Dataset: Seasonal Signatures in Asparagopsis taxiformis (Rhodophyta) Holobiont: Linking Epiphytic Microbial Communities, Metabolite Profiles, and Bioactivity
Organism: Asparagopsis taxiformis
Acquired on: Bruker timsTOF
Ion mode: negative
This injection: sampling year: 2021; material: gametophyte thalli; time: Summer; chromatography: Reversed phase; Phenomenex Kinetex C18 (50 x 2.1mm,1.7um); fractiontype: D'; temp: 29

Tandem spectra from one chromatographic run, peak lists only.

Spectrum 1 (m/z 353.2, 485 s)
194.1 100

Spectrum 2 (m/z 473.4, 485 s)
126.9 41
387.3 50
473.4 100

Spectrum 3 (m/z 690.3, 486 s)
126.9 100
284.3 78

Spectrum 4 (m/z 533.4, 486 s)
126.9 11
227.2 27
473.4 100
474.4 38
475.4 9

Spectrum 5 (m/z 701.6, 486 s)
126.9 47
227.2 21
230.8 18
312.3 50
641.6 100
642.6 63
643.6 44

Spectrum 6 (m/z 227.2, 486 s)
227.2 100

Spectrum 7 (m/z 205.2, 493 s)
189.1 1
205.2 100

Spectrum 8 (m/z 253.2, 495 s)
207.2 35
253.2 100

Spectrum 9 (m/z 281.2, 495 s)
266.4 26
281.2 100

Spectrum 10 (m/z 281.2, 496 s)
281.2 100

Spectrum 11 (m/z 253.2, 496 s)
206.2 38
253.2 100

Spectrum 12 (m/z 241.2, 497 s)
241.2 100

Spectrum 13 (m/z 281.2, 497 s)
281.2 26
281.2 100

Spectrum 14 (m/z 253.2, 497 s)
253.2 100

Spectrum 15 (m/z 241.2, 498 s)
241.2 19
241.2 100

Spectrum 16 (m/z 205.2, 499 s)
189.1 2
205.2 100
205.2 1

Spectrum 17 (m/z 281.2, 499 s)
281.2 100

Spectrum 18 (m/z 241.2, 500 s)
139.6 3
241.2 100

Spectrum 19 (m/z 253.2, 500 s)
233.2 11
253.2 100

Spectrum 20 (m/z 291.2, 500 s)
236.9 16
291.2 100

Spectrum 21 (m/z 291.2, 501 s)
216.9 22
291.2 100

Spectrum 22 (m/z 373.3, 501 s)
373.3 100

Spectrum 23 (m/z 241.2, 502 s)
241.2 100

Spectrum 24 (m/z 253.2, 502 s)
173.4 16
253.2 100

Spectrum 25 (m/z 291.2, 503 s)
131.0 37
291.2 100

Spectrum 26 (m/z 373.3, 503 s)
231.1 25
325.3 38
373.3 100

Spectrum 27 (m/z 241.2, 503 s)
241.2 100

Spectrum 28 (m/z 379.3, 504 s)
176.1 100

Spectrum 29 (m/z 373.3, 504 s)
199.1 30
325.3 45
373.3 100

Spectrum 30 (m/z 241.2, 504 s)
241.2 100

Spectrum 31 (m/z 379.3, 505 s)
126.9 43
176.1 100
321.2 32

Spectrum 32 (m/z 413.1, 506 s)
391.3 100

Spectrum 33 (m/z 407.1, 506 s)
109.1 11
241.2 10
363.3 9
389.3 100
390.3 12
407.1 36
407.3 48

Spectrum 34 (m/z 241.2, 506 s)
241.2 100

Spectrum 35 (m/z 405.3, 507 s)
241.2 26
327.2 32
389.3 100
405.3 29

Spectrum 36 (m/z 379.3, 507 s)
126.9 100
176.1 76
335.3 73

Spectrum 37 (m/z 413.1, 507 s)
329.3 100

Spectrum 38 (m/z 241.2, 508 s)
223.2 2
241.2 100

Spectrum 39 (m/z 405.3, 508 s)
241.2 39
241.2 27
389.3 100
405.1 32
405.3 31
405.3 31

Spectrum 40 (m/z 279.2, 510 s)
279.2 100

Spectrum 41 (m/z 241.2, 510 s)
223.1 2
241.2 100

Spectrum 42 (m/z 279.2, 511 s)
279.2 100

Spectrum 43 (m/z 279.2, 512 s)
279.2 100

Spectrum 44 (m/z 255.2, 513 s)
255.2 100

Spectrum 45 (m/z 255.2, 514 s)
173.6 5
255.2 100

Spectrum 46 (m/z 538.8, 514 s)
126.9 100

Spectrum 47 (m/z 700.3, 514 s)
126.9 61
217.0 18
305.0 25
312.3 100
313.3 46
426.3 20
456.3 20
476.3 37
496.3 26
516.3 24
517.3 17
641.6 54
642.6 37

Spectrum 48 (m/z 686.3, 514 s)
126.9 63
280.2 51
312.3 58
641.6 100

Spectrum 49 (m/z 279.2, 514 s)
279.2 100

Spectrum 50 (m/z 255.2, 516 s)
255.2 100

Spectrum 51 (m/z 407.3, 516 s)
161.2 8
389.3 100
390.3 26
407.3 34

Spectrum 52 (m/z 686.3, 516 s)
126.9 100
312.3 27

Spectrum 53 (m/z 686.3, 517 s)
126.9 100
417.0 17

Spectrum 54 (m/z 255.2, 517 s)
255.2 100

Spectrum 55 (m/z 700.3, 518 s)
126.9 16
285.0 11
312.3 100
313.3 32
476.3 23
496.3 35
517.3 10
641.6 70
642.6 9
642.6 29
700.5 12

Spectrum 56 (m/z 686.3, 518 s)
126.9 100
641.6 71

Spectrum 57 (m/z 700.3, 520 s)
126.9 22
157.6 9
265.0 9
305.0 20
312.3 100
313.3 19
426.3 9
456.3 13
476.3 11
496.3 13
496.3 16
516.3 17
517.3 8
550.3 13
641.6 46

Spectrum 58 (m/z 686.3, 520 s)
126.9 100
305.0 23
641.6 24

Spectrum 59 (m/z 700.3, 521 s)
126.9 18
214.8 9
312.3 100
313.3 32
456.3 16
476.3 28
477.3 11
496.3 9
496.3 11
516.3 12
641.6 49
642.6 18

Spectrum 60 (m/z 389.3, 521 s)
329.3 100

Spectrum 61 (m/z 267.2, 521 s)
267.2 100

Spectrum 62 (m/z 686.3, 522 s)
126.9 100
312.3 100
312.3 99
641.6 54
641.6 57

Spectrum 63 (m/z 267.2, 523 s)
267.2 100
